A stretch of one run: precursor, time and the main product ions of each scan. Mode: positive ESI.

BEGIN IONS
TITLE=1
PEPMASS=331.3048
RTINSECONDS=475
331.303 999
322.741 209
313.277 169
273.891 314
248.206 254
239.235 217
184.788 48
154.094 217
143.088 164
135.085 196
95.034 177
END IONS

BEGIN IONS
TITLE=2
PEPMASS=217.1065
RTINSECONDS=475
217.106 999
175.095 225
135.931 98
END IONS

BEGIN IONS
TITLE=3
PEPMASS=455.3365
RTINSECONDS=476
455.335 999
453.328 106
452.144 98
435.362 85
431.976 35
431.093 38
411.773 23
404.953 30
395.177 63
385.336 129
382.328 113
360.856 86
307.076 149
288.088 159
154.204 28
107.086 139
END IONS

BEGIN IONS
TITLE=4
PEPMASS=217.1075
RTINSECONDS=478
217.107 999
205.054 61
110.854 17
END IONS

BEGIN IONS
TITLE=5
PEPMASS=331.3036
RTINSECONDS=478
331.303 999
329.237 197
313.289 139
310.842 161
308.899 224
257.231 136
135.081 232
END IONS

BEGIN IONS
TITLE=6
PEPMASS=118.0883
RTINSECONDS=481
118.086 999
END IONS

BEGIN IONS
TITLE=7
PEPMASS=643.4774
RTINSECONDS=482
643.479 999
641.494 62
641.448 38
625.336 36
623.528 47
601.166 60
595.691 70
588.625 37
588.460 60
578.982 68
576.793 39
565.648 46
524.284 44
520.787 48
497.342 60
457.282 76
452.849 56
447.280 56
400.981 38
390.305 60
370.677 41
306.143 36
288.031 40
250.043 38
249.173 54
249.118 50
184.899 83
91.076 47
END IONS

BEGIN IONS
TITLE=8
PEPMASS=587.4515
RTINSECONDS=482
587.449 999
585.471 28
585.392 196
584.459 44
584.429 50
584.363 68
544.722 48
541.325 46
539.674 51
530.769 66
530.698 50
499.329 49
455.371 25
393.346 54
387.236 21
367.974 74
361.011 118
333.162 71
331.230 67
328.215 56
325.299 56
311.283 27
300.748 15
209.083 48
END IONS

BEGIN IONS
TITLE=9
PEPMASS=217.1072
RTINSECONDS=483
217.108 999
200.085 152
153.942 141
END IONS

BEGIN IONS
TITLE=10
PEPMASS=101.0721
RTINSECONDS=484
101.072 999
99.532 179
END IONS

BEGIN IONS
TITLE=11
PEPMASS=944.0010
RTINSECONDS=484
943.989 999
941.558 43
940.302 87
922.669 66
918.263 62
915.006 73
903.472 64
852.577 67
840.444 50
790.477 64
758.386 50
697.771 45
680.487 64
646.674 55
631.862 58
616.570 76
615.638 49
549.634 60
525.284 73
495.396 48
487.293 50
483.365 44
472.261 39
437.233 86
365.215 59
295.069 53
267.182 83
225.162 63
END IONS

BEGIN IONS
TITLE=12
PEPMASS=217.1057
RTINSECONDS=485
217.107 999
215.130 86
END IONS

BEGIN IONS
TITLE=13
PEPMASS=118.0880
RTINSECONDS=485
118.088 999
77.011 175
END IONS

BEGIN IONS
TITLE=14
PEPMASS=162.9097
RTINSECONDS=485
135.963 999
END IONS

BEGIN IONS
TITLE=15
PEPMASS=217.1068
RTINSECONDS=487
217.104 999
200.087 176
125.081 115
END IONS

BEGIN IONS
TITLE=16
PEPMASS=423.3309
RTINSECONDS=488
421.309 305
402.680 169
396.433 516
310.852 516
303.141 652
301.086 779
300.838 330
288.935 483
283.258 830
263.230 999
257.872 703
233.896 288
140.065 474
90.975 940
END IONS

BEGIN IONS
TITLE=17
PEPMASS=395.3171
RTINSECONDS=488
393.294 740
372.206 589
367.207 669
357.032 660
355.812 232
353.289 571
254.956 999
154.999 553
END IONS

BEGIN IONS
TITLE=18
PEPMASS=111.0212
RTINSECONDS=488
111.018 391
109.016 999
99.950 508
97.013 835
89.004 619
END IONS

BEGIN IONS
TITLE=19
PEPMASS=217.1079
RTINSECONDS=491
217.106 999
124.090 103
END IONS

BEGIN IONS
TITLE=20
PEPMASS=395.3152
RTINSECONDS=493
393.303 671
393.211 999
393.093 459
391.919 390
356.284 479
321.278 335
257.150 404
233.222 329
163.870 130
END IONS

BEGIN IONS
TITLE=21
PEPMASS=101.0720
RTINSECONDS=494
101.072 999
100.135 48
END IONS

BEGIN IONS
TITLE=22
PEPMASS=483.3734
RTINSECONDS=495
481.372 999
481.229 697
464.745 650
462.674 924
441.336 660
441.201 848
440.912 471
347.779 782
243.140 151
END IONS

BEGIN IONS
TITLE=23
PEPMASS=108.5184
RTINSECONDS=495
100.956 659
99.510 400
98.011 999
END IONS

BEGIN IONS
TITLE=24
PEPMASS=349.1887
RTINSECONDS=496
349.185 999
339.975 174
331.297 178
325.960 119
313.328 133
310.901 100
231.094 119
131.090 150
101.063 163
END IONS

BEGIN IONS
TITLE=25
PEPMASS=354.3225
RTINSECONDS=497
349.317 520
334.779 432
332.292 547
331.297 999
313.300 182
288.864 472
286.247 250
282.198 358
227.174 466
191.108 337
171.978 358
162.903 169
147.122 587
129.073 520
111.081 553
END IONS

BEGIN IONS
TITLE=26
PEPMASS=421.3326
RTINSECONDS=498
421.335 999
384.336 261
377.792 191
377.237 157
374.919 297
368.430 88
365.330 349
351.843 250
347.786 178
330.837 28
242.851 253
238.024 201
213.090 150
181.102 312
164.141 46
END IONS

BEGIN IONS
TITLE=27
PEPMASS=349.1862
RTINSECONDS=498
349.185 999
331.308 297
328.825 104
314.820 88
313.296 81
113.041 104
END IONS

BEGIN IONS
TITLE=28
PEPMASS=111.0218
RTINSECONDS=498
111.020 646
106.020 378
100.012 601
97.008 999
END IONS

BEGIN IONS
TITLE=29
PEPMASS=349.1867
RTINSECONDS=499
349.182 999
347.199 169
331.311 102
302.875 80
210.953 71
194.071 138
181.084 98
180.874 89
158.116 95
80.947 80
END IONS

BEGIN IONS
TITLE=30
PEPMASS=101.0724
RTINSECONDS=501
96.453 999
END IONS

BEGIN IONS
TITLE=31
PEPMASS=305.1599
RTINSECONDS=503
305.156 999
286.911 70
285.812 59
281.899 39
263.884 47
261.073 63
256.884 114
240.879 67
END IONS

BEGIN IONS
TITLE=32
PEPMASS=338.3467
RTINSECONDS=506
338.343 999
322.314 330
295.862 92
240.227 364
237.223 325
212.200 383
211.213 281
184.171 354
120.055 315
95.086 330
END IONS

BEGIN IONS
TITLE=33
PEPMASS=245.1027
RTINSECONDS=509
243.305 572
239.127 175
164.113 689
163.105 941
124.086 999
END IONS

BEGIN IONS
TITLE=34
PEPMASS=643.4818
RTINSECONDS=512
643.481 999
641.495 125
640.483 166
617.867 115
613.424 125
577.127 117
574.484 119
568.674 172
563.365 113
561.217 88
504.943 102
477.362 100
454.910 162
443.292 104
431.365 151
428.723 143
421.050 168
397.028 172
326.878 197
309.278 663
309.189 104
283.261 86
280.916 119
248.243 188
210.091 111
176.101 203
162.909 115
87.041 248
END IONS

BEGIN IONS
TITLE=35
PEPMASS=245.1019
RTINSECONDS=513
245.102 999
208.890 107
204.145 184
176.069 77
124.126 154
124.096 50
END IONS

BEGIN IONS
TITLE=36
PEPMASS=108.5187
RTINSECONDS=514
88.001 999
END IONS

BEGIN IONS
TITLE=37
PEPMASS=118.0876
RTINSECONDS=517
118.087 999
77.943 111
END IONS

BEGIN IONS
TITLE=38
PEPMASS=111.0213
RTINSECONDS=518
98.961 999
END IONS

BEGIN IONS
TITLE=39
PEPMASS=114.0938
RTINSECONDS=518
114.091 999
101.541 146
END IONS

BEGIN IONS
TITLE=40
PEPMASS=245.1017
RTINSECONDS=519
245.099 999
202.108 185
124.083 233
107.967 204
END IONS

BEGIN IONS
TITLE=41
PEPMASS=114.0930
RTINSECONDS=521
114.092 999
114.030 142
END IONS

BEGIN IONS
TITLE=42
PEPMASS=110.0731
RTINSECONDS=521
110.072 999
98.016 211
88.006 317
END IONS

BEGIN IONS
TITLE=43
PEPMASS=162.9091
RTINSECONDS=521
162.907 999
147.090 369
120.052 46
END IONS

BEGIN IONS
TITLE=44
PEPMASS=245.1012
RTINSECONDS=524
245.100 999
230.069 83
228.132 93
199.127 208
188.117 119
185.094 107
END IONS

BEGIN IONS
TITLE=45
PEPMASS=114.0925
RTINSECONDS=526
114.092 999
96.038 158
END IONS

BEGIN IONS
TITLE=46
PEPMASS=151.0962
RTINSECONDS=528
133.977 999
111.087 558
END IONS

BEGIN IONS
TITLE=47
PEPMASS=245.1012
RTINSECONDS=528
245.100 999
243.149 24
206.144 156
174.067 134
127.972 102
END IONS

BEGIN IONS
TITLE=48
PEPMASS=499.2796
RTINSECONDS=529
499.278 999
497.378 43
496.834 46
349.182 31
329.971 84
305.237 22
284.814 172
211.888 115
189.005 51
160.909 18
125.094 102
END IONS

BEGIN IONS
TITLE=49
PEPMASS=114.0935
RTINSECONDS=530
114.092 999
97.033 184
END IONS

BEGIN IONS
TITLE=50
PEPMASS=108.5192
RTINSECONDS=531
92.049 999
END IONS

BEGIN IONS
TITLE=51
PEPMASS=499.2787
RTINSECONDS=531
499.280 999
496.416 116
482.397 161
456.676 131
342.080 163
322.009 172
320.831 73
311.107 95
302.834 75
285.817 258
284.812 327
254.838 107
226.948 187
211.885 39
208.917 202
184.890 172
165.936 165
END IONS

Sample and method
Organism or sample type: Homo sapiens
Mass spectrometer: maXis
Sample: material: facial skin swab; method: C18 reverse phase, ESI positive, maXis; clinical group: healthy; extract: ethanol-water 1:1
Dataset: Shiseido skin samples
MassIVE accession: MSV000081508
